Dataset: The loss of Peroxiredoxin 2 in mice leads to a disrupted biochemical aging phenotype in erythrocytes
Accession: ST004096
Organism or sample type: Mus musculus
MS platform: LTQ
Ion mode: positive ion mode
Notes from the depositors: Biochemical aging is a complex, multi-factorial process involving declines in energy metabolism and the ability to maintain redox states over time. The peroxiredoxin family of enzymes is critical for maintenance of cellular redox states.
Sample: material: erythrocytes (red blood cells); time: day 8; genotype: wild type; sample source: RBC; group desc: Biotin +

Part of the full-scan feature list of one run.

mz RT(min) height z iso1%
839.1 6.22 1.6e4 - -
430.5 6.22 1.6e4 - -
840.3 6.22 1.5e4 - -
502.1 6.22 1.5e4 - -
624.1 6.22 1.4e4 - -
870.5 6.22 1.3e4 - -
252.2 6.22 1.1e4 - -
679.4 6.22 8.8e3 - -
439.3 6.23 5.0e4 - -
816.5 6.23 3.9e4 - -
445.3 6.23 3.8e4 - -
529.2 6.23 2.7e4 - -
886.3 6.23 2.1e4 1 81
495.3 6.23 2.1e4 - -
447.3 6.23 1.9e4 - -
226.4 6.23 1.9e4 - -
827.1 6.23 1.9e4 - -
400.2 6.23 1.5e4 - -
838.4 6.23 1.3e4 - -
551.3 6.23 1.3e4 - -
480.3 6.23 1.1e4 - -
688.3 6.23 1.0e4 - -
714.0 6.23 9.4e3 - -
832.4 6.23 6.4e4 1 76
796.5 6.23 5.6e4 1 68
719.9 6.23 4.1e4 1 48
437.4 6.23 3.9e4 - -
432.3 6.23 3.3e4 - -
222.1 6.23 3.2e4 - -
360.3 6.23 3.2e4 - -
334.6 6.23 3.0e4 - -
367.3 6.23 2.9e4 - -
470.3 6.23 2.7e4 - -
794.5 6.23 2.3e4 - -
343.2 6.23 2.2e4 - -
315.0 6.23 2.2e4 - -
862.2 6.23 2.0e4 - -
372.4 6.23 1.9e4 - -
523.3 6.23 1.8e4 - -
841.5 6.23 1.8e4 - -
